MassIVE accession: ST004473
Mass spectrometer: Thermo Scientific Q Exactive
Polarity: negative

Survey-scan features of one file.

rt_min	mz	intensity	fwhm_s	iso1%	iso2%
10.08	283.029	3.6e4	29	-	-
10.12	280.957	3.6e4	33	-	-
10.12	179.035	3.5e4	26	-	-
10.15	122.994	4.3e4	36	-	-
10.15	156.943	3.6e4	36	-	-
10.17	153.092	3.9e4	10	-	-
10.19	174.105	3.8e5	9	7	-
10.19	181.009	3.4e5	99	-	-
10.19	132.982	3.2e5	30	-	-
10.19	254.171	2.2e5	9	-	-
10.19	297.157	2.1e5	7	-	-
10.19	199.098	1.8e5	7	-	-
10.19	129.019	1.1e5	10	-	-
10.19	132.030	9.9e4	14	-	-
10.19	380.164	9.6e4	9	-	-
10.19	156.121	6.9e4	7	-	-
10.19	159.015	5.8e4	22	-	-
10.19	222.915	5.0e4	30	-	-
10.19	146.046	4.0e4	10	-	-
10.19	197.082	3.9e4	10	-	-
10.22	130.135	3.8e5	9	-	-
10.22	90.971	3.6e5	13	-	-
10.22	201.113	9.9e4	9	-	-
10.22	144.975	9.8e4	23	-	-
10.22	94.030	9.1e4	17	-	-
10.22	261.944	8.8e4	9	-	-
10.22	361.156	7.1e4	9	-	-
10.22	112.937	5.2e4	10	-	-
10.22	320.143	4.1e4	9	-	-
10.22	184.968	3.7e4	39	-	-
10.24	221.951	3.0e5	10	-	-
10.24	237.092	1.9e5	6	-	-
10.24	116.035	1.8e5	10	-	-
10.24	105.019	1.2e5	10	-	-
10.24	134.061	1.2e5	9	-	-
10.24	108.029	9.4e4	10	-	-
10.24	147.987	8.0e4	7	-	-
10.24	96.960	5.7e4	9	-	-
10.24	218.044	5.1e4	10	-	-
10.24	182.010	5.0e4	10	-	-
10.24	152.072	4.9e4	9	-	-
10.24	281.039	4.7e4	10	-	-
10.24	327.916	4.5e4	12	-	-
10.24	241.108	3.9e4	9	-	-
10.24	278.065	3.9e4	7	-	-
10.27	171.066	2.6e5	9	-	-
10.27	221.067	1.8e5	7	-	-
10.27	127.077	1.8e5	9	-	-
10.27	99.926	1.3e5	14	-	-
10.27	108.022	1.2e5	9	-	-
10.27	224.057	9.7e4	7	-	-
10.27	343.072	8.5e4	6	-	-
10.27	114.934	8.3e4	12	-	-
10.27	171.041	8.3e4	7	-	-
10.27	182.057	7.9e4	6	-	-
10.27	259.057	7.6e4	6	-	-
10.27	135.030	7.2e4	16	-	-
10.27	192.061	6.4e4	6	-	-
10.27	139.043	6.2e4	9	-	-
10.27	112.040	5.6e4	14	-	-
10.27	173.057	5.6e4	6	-	-
10.27	109.030	5.5e4	9	-	-
10.27	176.093	5.4e4	10	-	-
10.27	272.883	5.1e4	21	-	-
10.27	315.114	5.0e4	6	-	-
10.27	217.108	4.8e4	9	-	-
10.27	157.051	4.6e4	57	-	-
10.27	189.077	4.4e4	29	-	-
10.27	213.077	4.3e4	9	-	-
10.27	215.093	4.3e4	13	-	-
10.29	130.134	2.9e5	6	-	-
10.29	348.140	2.9e5	9	-	-
10.29	117.929	2.0e5	12	-	-
10.29	136.892	1.7e5	17	-	-
10.29	160.089	1.1e5	9	-	-
10.29	142.996	8.8e4	91	-	-
10.29	115.921	6.2e4	9	-	-
10.29	287.065	6.0e4	9	-	-
10.29	118.927	5.0e4	10	-	-
10.29	283.142	4.9e4	7	-	-
10.31	173.082	1.9e5	9	-	-
10.31	135.895	5.5e4	17	-	-
10.31	240.155	4.4e4	7	-	-
10.31	81.046	4.4e4	43	-	-
10.31	125.036	4.2e4	97	-	-
10.34	72.993	1.1e5	102	-	-
10.34	148.102	7.7e4	13	-	-
10.39	235.073	1.6e5	10	-	-
10.39	122.072	6.5e4	9	-	-
10.43	313.120	2.5e5	11	16	-
10.43	145.014	1.8e5	14	-	-
10.46	130.135	3.0e5	11	-	-
10.46	284.052	2.7e5	31	-	-
10.46	196.994	1.5e5	68	-	-
10.46	235.954	1.4e5	24	-	-
10.46	236.953	8.2e4	30	-	-
10.46	218.023	6.7e4	26	-	-
10.46	166.062	6.6e4	24	-	-
10.46	95.010	6.5e4	30	-	-
10.46	432.084	4.8e4	10	-	-
10.46	487.107	3.9e4	23	-	-
10.46	300.026	3.6e4	27	-	-
10.46	390.294	3.6e4	26	-	-
10.48	124.007	4.2e5	9	-	-
10.48	281.108	2.5e5	13	14	-
10.48	278.001	1.1e5	20	-	-
10.48	608.160	9.1e4	16	-	-
10.48	441.081	8.4e4	14	-	-
10.48	251.097	7.1e4	13	-	-
10.48	421.079	6.3e4	20	-	-
10.48	236.024	5.2e4	20	-	-
10.48	201.077	3.9e4	20	-	-
10.51	586.178	4.0e5	11	26	-
10.51	399.097	2.2e5	13	16	-
10.51	354.032	1.7e5	13	-	-
10.51	107.050	1.6e5	18	-	-
10.51	276.055	1.4e5	14	-	-
10.51	789.235	1.0e5	13	41	-
10.51	279.992	7.6e4	8	-	-
10.51	216.043	6.9e4	11	-	-
10.51	208.935	6.6e4	34	-	-
10.51	417.060	6.5e4	8	-	-
10.51	249.981	5.6e4	11	-	-
10.51	236.002	5.2e4	8	-	-
10.51	278.035	4.6e4	13	-	-
10.51	133.053	4.4e4	13	-	-
10.51	396.079	3.9e4	10	-	-
10.51	362.018	3.5e4	10	-	-
10.53	238.025	3.3e5	20	9	34
10.53	356.029	1.5e5	14	-	-
10.53	134.061	1.3e5	17	-	-
10.53	162.056	8.0e4	14	-	-
10.53	468.100	7.1e4	14	-	-
10.53	358.025	5.4e4	13	-	-
10.53	136.077	4.7e4	13	-	-
10.55	181.064	3.0e5	14	12	-
10.55	406.108	1.1e5	17	-	-
10.55	278.044	9.9e4	17	-	-
10.55	602.153	5.3e4	10	-	-
10.55	250.982	4.4e4	16	-	-
10.55	338.056	3.7e4	13	-	-
10.58	180.038	7.5e4	8	-	-
10.58	180.094	7.4e4	10	-	-
10.60	260.007	4.6e4	34	-	-
10.62	232.979	5.0e4	74	-	-
10.65	180.042	3.6e4	47	-	-
10.67	245.043	2.3e5	9	-	-
10.67	427.086	8.8e4	24	26	-
10.67	344.073	8.4e4	37	-	-
10.67	115.004	5.9e4	13	-	-
10.69	420.105	6.0e4	13	-	-
10.69	560.165	3.6e4	11	-	-
10.72	180.145	2.3e5	4	-	-
10.72	159.066	8.9e4	23	-	-
10.74	94.951	7.1e4	34	-	-
10.77	308.013	1.5e5	31	-	-
10.79	126.905	3.8e5	66	-	-
10.79	242.041	1.2e5	28	-	-
10.81	129.092	3.1e5	287	-	-
10.81	119.947	8.3e4	60	-	-
10.81	379.091	5.4e4	18	-	-
10.84	96.977	1.8e5	71	-	-
10.84	130.061	1.3e5	115	-	-
10.84	234.981	8.7e4	265	-	-
10.84	148.041	6.5e4	40	-	-
10.84	348.006	5.9e4	26	-	-
10.84	173.957	5.3e4	71	-	-
10.84	165.056	3.6e4	40	-	-
10.86	76.970	3.9e5	46	-	-
10.86	130.040	1.7e5	6	-	-
10.86	179.990	1.3e5	6	-	-
10.86	131.071	8.7e4	114	-	-
10.86	274.061	8.2e4	14	-	-
10.86	238.067	7.8e4	14	-	-
10.86	534.151	7.2e4	17	-	-
10.86	232.013	6.5e4	17	-	-
10.86	175.984	5.7e4	17	-	-
10.86	319.128	5.7e4	13	-	-
10.86	87.020	5.3e4	30	-	-
10.86	96.985	4.7e4	68	-	-
10.86	116.151	4.2e4	17	-	-
10.86	164.978	3.6e4	33	-	-
10.86	116.047	3.6e4	16	-	-
10.86	116.051	3.5e4	17	-	-
10.88	112.052	3.4e5	33	-	-
10.88	292.034	3.0e5	16	-	-
10.88	349.092	2.6e5	11	-	-
10.88	130.135	1.8e5	24	-	-
10.88	233.151	1.3e5	11	-	-
10.88	289.071	1.3e5	11	-	-
10.88	125.899	1.1e5	21	-	-
10.88	351.087	9.3e4	11	-	-
10.88	198.954	8.1e4	80	-	-
10.88	99.045	5.8e4	14	-	-
10.88	262.029	5.8e4	16	-	-
10.88	324.044	4.7e4	43	-	-
10.88	134.025	4.3e4	26	-	-
10.88	174.030	4.1e4	16	-	-
10.88	258.083	3.8e4	18	-	-
10.91	255.133	3.8e5	11	12	-
10.91	212.060	3.7e5	16	8	-
10.91	154.947	2.7e5	74	-	-
10.91	294.029	1.3e5	16	-	-
10.91	176.984	1.0e5	68	-	-
10.91	120.016	9.7e4	66	-	-
10.91	232.050	7.4e4	17	-	-
10.91	222.016	7.2e4	21	-	-
10.91	214.049	7.0e4	11	-	-
10.91	134.865	6.9e4	18	-	-
10.91	161.045	6.6e4	20	-	-
10.91	254.107	6.2e4	13	-	-
10.91	187.061	4.1e4	28	-	-
10.91	167.071	3.6e4	16	-	-
10.93	123.902	4.1e5	20	-	-
10.93	95.980	2.4e5	75	-	-
10.93	200.054	2.1e5	18	-	-
10.93	130.040	1.7e5	8	-	-
10.93	125.900	1.7e5	18	-	-
10.93	225.015	1.2e5	18	-	-
10.93	132.868	1.2e5	17	-	-
10.93	127.897	6.5e4	16	-	-
10.93	114.937	5.6e4	31	-	-
10.93	291.066	5.4e4	10	-	-
10.93	80.012	4.8e4	30	-	-
10.95	121.014	7.2e4	54	-	-
10.95	114.056	6.0e4	28	-	-
10.95	258.921	5.3e4	45	-	-
10.95	213.015	5.1e4	28	-	-
10.95	147.946	4.7e4	17	-	-
10.95	225.052	4.3e4	18	-	-
10.98	116.086	1.5e5	16	-	-
10.98	122.022	9.3e4	23	-	-
10.98	157.098	8.1e4	16	-	-
10.98	166.014	7.1e4	48	-	-
10.98	134.973	6.4e4	43	-	-
10.98	190.040	6.1e4	20	-	-
10.98	134.866	4.5e4	18	-	-
10.98	164.035	4.4e4	44	-	-
10.98	276.932	4.0e4	47	-	-
10.98	136.863	3.5e4	17	-	-
11.00	122.967	5.2e4	36	-	-
11.00	116.095	4.5e4	16	-	-
11.00	111.009	3.8e4	33	-	-
11.02	101.981	5.5e4	43	-	-
11.05	116.058	1.6e5	14	-	-
11.05	211.000	8.6e4	47	-	-
11.05	155.083	3.6e4	14	-	-
11.07	172.958	4.2e5	73	-	-
11.07	76.970	3.6e5	30	-	-
11.07	166.957	3.9e4	27	-	-
11.12	131.035	2.7e5	11	-	-
11.12	100.986	1.2e5	41	-	-
11.12	180.926	4.7e4	31	-	-
11.12	206.950	3.8e4	26	-	-
11.14	181.009	3.5e5	41	-	-
11.14	87.045	3.5e5	189	6	-
11.14	188.939	1.7e5	33	-	-
11.14	246.981	9.5e4	45	-	-
11.14	141.071	8.0e4	26	-	-
11.14	286.974	5.7e4	27	-	-
11.17	162.960	2.9e5	33	-	-
11.17	144.975	8.7e4	38	-	-
11.17	95.010	7.0e4	26	-	-
11.17	204.913	6.5e4	24	-	-
11.17	334.897	3.9e4	21	-	-
11.19	116.032	4.0e5	7	-	-
11.19	183.005	1.1e5	55	-	-
11.19	182.989	5.6e4	44	-	-
11.22	94.951	7.0e4	31	-	-
11.22	116.972	6.3e4	37	-	-
11.22	244.906	3.7e4	23	-	-
11.24	204.971	2.2e5	34	-	-
11.24	107.036	5.5e4	9	-	-
11.24	310.935	3.6e4	29	-	-
11.24	132.057	3.6e4	21	-	-
11.26	228.932	1.8e5	26	-	-
11.26	270.943	9.7e4	33	-	-
11.26	143.991	6.3e4	38	-	-
11.26	95.010	6.1e4	16	-	-
11.26	294.904	5.8e4	21	-	-
11.31	145.051	1.1e5	16	-	-
11.34	236.953	7.7e4	11	-	-
11.34	195.906	7.5e4	11	-	-
11.36	179.038	3.6e5	10	-	-
11.36	145.030	2.3e5	6	-	-
11.36	130.040	1.3e5	10	-	-
11.38	283.998	4.9e4	10	-	-
11.38	91.030	3.7e4	11	-	-
11.38	283.007	3.6e4	6	-	-
11.41	120.987	5.9e4	14	-	-
11.43	130.135	1.3e5	7	-	-
11.43	115.007	6.6e4	43	-	-
11.43	144.027	4.1e4	13	-	-
11.45	359.125	3.2e5	24	-	-
11.45	475.134	1.2e5	20	-	-
11.45	248.196	8.5e4	18	-	-
11.45	259.077	4.7e4	32	-	-
11.45	381.107	4.5e4	14	-	-
11.45	474.137	3.5e4	10	-	-
11.48	207.058	2.7e5	36	-	-
11.48	185.154	2.1e5	22	-	-
11.48	251.048	1.0e5	38	-	-
11.48	265.148	8.0e4	31	-	-
11.48	255.090	5.7e4	32	-	-
11.48	328.104	4.1e4	7	-	-
11.48	101.013	3.9e4	11	-	-
11.50	112.052	3.1e5	8	-	-
11.50	130.040	1.2e5	29	-	-
11.50	113.055	8.8e4	199	-	-
11.50	349.082	3.6e4	41	-	-
11.52	74.044	3.4e5	14	-	-
11.52	76.039	3.1e5	8	-	-
11.52	118.082	2.4e5	7	-	-
11.52	116.111	1.9e5	6	-	-
11.52	123.091	1.8e5	14	-	-
11.52	158.034	1.6e5	39	-	-
11.52	379.378	1.4e5	14	-	-
11.52	131.035	1.4e5	13	-	-
11.52	219.046	9.9e4	6	-	-
11.52	116.972	9.6e4	13	-	-
11.52	222.944	9.4e4	7	-	-
11.52	223.156	9.2e4	13	-	-
11.52	145.003	7.1e4	18	-	-
11.52	207.031	5.9e4	34	-	-
11.52	407.137	5.8e4	6	-	-
11.52	172.142	5.3e4	40	-	-
11.52	303.012	4.4e4	14	-	-
11.52	107.053	3.5e4	19	-	-
11.55	378.909	2.6e5	19	-	-
11.55	225.054	8.9e4	11	-	-
11.55	413.116	7.7e4	13	-	-
11.55	360.129	7.2e4	21	-	-
11.55	128.005	5.9e4	49	-	-
11.57	112.052	3.4e5	97	-	-
11.57	145.030	3.4e5	17	-	-
11.57	94.039	2.9e5	10	-	-
11.57	174.038	1.8e5	29	-	-
11.57	250.076	1.5e5	25	-	-
11.57	220.949	1.4e5	26	-	-
11.57	339.200	6.7e4	20	-	-
11.57	133.051	6.3e4	7	-	-
11.57	350.156	5.9e4	11	-	-
11.57	93.039	5.5e4	15	-	-
11.57	243.972	5.5e4	17	-	-
11.57	167.997	4.7e4	7	-	-
11.59	156.027	3.9e5	34	-	-
11.59	134.047	3.4e5	11	-	-
11.59	118.001	3.1e5	18	-	-
11.59	357.110	2.1e5	17	24	-
11.59	166.997	2.0e5	22	-	-
11.59	371.391	1.9e5	10	-	-
11.59	105.004	1.8e5	22	-	-
11.59	221.159	1.4e5	11	-	-
11.59	149.114	1.4e5	10	-	-
11.59	563.231	1.4e5	22	-	-
11.59	71.014	1.3e5	36	-	-
11.59	130.135	1.2e5	14	-	-
11.59	365.147	9.4e4	11	-	-
11.59	343.075	7.4e4	27	-	-
11.59	334.128	7.4e4	24	-	-
11.59	247.948	7.2e4	26	-	-
11.59	297.153	7.1e4	21	-	-
11.59	287.090	6.1e4	13	-	-
11.59	149.045	6.0e4	15	-	-
11.59	301.152	5.6e4	11	-	-
11.59	377.909	4.8e4	22	-	-
11.59	116.969	4.7e4	19	-	-
11.61	316.171	2.5e5	22	-	-
11.61	167.134	2.4e5	13	-	-
11.61	158.939	2.3e5	26	-	-
11.61	110.045	2.2e5	11	-	-
11.61	113.024	1.4e5	28	-	-
11.61	325.185	1.3e5	17	-	-
11.61	567.233	1.1e5	22	-	-
11.61	269.059	8.8e4	21	-	-
11.61	392.139	8.1e4	24	-	-
11.61	327.088	6.6e4	17	-	-
11.61	543.193	6.5e4	10	-	-
11.61	316.122	5.1e4	24	-	-
11.64	104.062	2.2e5	24	-	-
11.64	317.118	1.8e5	28	-	-
11.64	433.160	1.6e5	14	-	-
11.64	376.143	1.2e5	27	-	-
11.64	121.033	1.1e5	24	-	-
11.64	151.059	1.1e5	24	-	-
11.64	184.154	9.8e4	13	-	-
11.64	210.076	9.6e4	14	-	-
11.64	116.034	7.8e4	7	-	-
11.64	215.033	7.7e4	17	-	-
11.64	75.063	7.3e4	15	-	-
11.64	99.009	6.5e4	44	-	-
11.64	452.159	5.3e4	8	-	-
11.66	309.132	3.7e5	18	-	-
11.66	371.388	2.5e5	15	-	-
11.66	239.077	2.3e5	22	10	-
11.66	91.059	1.9e5	18	-	-
11.66	158.127	8.1e4	80	-	-
11.66	579.226	8.1e4	7	-	-
11.66	397.156	7.8e4	11	-	-
11.66	195.051	7.7e4	22	-	-
